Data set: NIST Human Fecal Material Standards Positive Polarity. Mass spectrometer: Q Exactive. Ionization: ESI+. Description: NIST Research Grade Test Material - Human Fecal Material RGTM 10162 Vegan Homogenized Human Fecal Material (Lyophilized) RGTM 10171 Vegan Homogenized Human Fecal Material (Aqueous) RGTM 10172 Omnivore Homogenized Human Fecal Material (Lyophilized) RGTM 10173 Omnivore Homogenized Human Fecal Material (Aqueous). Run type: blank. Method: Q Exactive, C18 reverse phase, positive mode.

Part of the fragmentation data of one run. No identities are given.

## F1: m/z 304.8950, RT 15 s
strong (>30%): 90.977
medium (5-30%): 286.921 264.906 264.873 263.906 253.882 186.833
weak (<5%): 290.143 269.054 151.051 140.064 65.896 64.956 60.929

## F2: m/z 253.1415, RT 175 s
strong (>30%): 253.141 90.977
medium (5-30%): 179.839 105.144 82.899

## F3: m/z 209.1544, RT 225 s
strong (>30%): 209.154
medium (5-30%): 192.102 181.097 155.905 153.091 151.039 146.030 126.128 119.148 86.097 84.960 70.066 64.978 64.016 57.070
weak (<5%): 104.036 101.060 89.933

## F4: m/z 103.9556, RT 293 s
strong (>30%): 62.930 58.066
medium (5-30%): 64.016 60.056
weak (<5%): 55.928 51.078

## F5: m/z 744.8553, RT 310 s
strong (>30%): 200.953 64.978
medium (5-30%): 587.078 537.478 423.442 336.928 265.078 230.279 226.952 120.154 91.889 90.977 90.025 72.100

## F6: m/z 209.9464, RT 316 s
strong (>30%): 98.984
medium (5-30%): 192.102 151.039 146.030 84.960 64.978 64.016 57.070
weak (<5%): 141.849 140.054 138.926 128.019 95.086 70.065 63.896 60.081

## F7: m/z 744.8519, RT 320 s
strong (>30%): 200.953 64.978
medium (5-30%): 361.212 336.928 311.378 290.111 243.042 198.120 162.889 155.150 150.853 147.108 98.980 93.959 90.977 70.051 55.966
weak (<5%): 64.888

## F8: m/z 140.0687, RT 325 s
strong (>30%): 140.069 113.964 74.097
medium (5-30%): 131.975 116.972 112.967 111.969 90.948 72.938 56.943
weak (<5%): 135.957 130.967 118.968 118.943 117.946 114.089 99.935 98.961 97.969 96.972 81.034 75.100 70.942 55.946

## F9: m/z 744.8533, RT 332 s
strong (>30%): 200.953 64.978
medium (5-30%): 685.617 449.355 351.225 336.928
weak (<5%): 479.998 390.476 239.741 233.015 225.888 108.055 83.942 56.976 56.929

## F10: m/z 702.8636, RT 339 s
strong (>30%): 226.952 158.964 90.977
medium (5-30%): 686.935 642.361 542.821 369.761 362.927 335.231 272.069 227.956 91.888
weak (<5%): 79.934 53.068 53.006

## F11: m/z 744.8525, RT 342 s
strong (>30%): 200.953 64.978
medium (5-30%): 524.365 336.928
weak (<5%): 276.820 244.221 157.886 108.854 91.107

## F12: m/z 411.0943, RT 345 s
strong (>30%): 411.094
weak (<5%): 389.294 328.395 247.718 241.773 140.069 132.057 102.892 88.092 87.866 86.048 73.031 57.932

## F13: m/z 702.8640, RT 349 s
strong (>30%): 226.952 158.964 90.977
medium (5-30%): 562.210 362.927 266.180 91.889
weak (<5%): 494.117 341.309 190.887 179.035 153.127 84.984 74.999 73.001 72.936

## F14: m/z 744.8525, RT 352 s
strong (>30%): 200.953 64.978
medium (5-30%): 713.049 677.906 336.927 226.952 181.124
weak (<5%): 609.023 585.149 397.163 387.083 268.757 213.993 155.114 132.045 125.161 59.945 57.033

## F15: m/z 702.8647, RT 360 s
strong (>30%): 226.952 158.964 90.977
medium (5-30%): 458.490 362.927 335.235 114.884 91.887
weak (<5%): 685.011 648.153 244.776 221.045 111.035 98.042 93.870 77.970 68.891 67.886 50.060

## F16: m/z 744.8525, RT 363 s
strong (>30%): 336.928 200.953 64.978
medium (5-30%): 158.964 90.977
weak (<5%): 622.995 610.491 570.146 508.244 455.315 423.507 399.885 308.841 223.122 64.928 50.993

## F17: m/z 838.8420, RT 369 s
strong (>30%): 226.952 158.964 90.977
medium (5-30%): 703.520 450.505 431.093 430.914 406.059 405.788 405.365 385.030 372.725 372.305 276.240 233.904 149.065 132.006 91.889 78.940 55.957
weak (<5%): 59.024

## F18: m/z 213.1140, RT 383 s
strong (>30%): 213.114
medium (5-30%): 195.132 145.043 129.048 88.076
weak (<5%): 199.011 197.783 179.101 158.017 131.028 112.938 61.938 54.040 50.925

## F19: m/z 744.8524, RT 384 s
strong (>30%): 200.953 64.978
medium (5-30%): 336.928 90.977
weak (<5%): 714.906 706.853 583.666 510.653 443.706 427.797 404.916 383.844 261.739 226.952 158.964 91.888 61.945 56.026

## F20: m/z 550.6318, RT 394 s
strong (>30%): 550.631
medium (5-30%): 532.353 438.409 436.154 394.473 298.347 164.197 135.948 123.148 69.994 64.978

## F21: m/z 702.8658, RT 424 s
strong (>30%): 226.952 158.964 90.977
medium (5-30%): 430.913 362.927
weak (<5%): 463.728 375.933 269.722 199.971 175.911 167.833 142.126 139.936 128.153 91.888 59.050

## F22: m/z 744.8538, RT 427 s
strong (>30%): 200.953 64.978
medium (5-30%): 336.928 91.888
weak (<5%): 397.488 215.992 190.082 136.172 109.953 90.977 59.004

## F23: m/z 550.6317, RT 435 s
strong (>30%): 550.630
medium (5-30%): 299.351 298.348
weak (<5%): 543.750 516.204 423.815 292.210 277.887 223.924 113.063 109.912 106.967 64.978 57.070

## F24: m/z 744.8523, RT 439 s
strong (>30%): 200.953 64.978
medium (5-30%): 336.928
weak (<5%): 577.861 546.001 529.464 376.184 231.117 226.952 207.934 158.964 135.904 90.977 82.034

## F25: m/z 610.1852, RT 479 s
strong (>30%): 356.071 355.071 299.062 285.010 239.095 221.085 149.045 91.058 73.047
medium (5-30%): 373.081 357.067 344.977 327.227 310.311 300.063 286.010 282.280 281.052 268.979 225.043 222.085 167.056
weak (<5%): 418.995 415.039 352.402 345.979 303.020 283.030 240.095 200.953 114.074 92.061 75.026 74.047 64.978 61.011

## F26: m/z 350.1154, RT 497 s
strong (>30%): 309.089 270.060 268.062
medium (5-30%): 311.087 310.092 269.066 229.015 227.036
weak (<5%): 251.036 229.033 228.020 211.004 210.009

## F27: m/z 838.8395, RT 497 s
strong (>30%): 226.952 158.964 90.977
medium (5-30%): 430.914 362.927
weak (<5%): 294.940 227.955

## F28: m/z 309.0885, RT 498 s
strong (>30%): 268.062
medium (5-30%): 309.089 270.060 269.065 229.015 228.020 227.035 90.977
weak (<5%): 269.046 251.036 231.014 230.018 229.034 211.004 210.009 204.020 186.993 138.993 121.967 91.889

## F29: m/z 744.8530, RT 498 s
strong (>30%): 200.953 64.978
medium (5-30%): 336.927 226.952 158.964 90.977
weak (<5%): 404.915 201.957

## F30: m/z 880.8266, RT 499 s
strong (>30%): 200.953 64.978
medium (5-30%): 404.916 336.927 226.952 158.964 90.977
weak (<5%): 201.956

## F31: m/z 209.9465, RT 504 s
strong (>30%): 64.978 64.016
medium (5-30%): 146.030 117.960 90.977
weak (<5%): 192.103 168.920 151.039 128.020 84.960

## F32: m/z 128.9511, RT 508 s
strong (>30%): 113.964 87.004 77.999
medium (5-30%): 111.969 86.007
weak (<5%): 112.967 96.009 77.001

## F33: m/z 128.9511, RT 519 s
strong (>30%): 113.964 87.004 77.999
medium (5-30%): 111.969 96.009 86.007 84.045
weak (<5%): 88.953 84.081 77.001
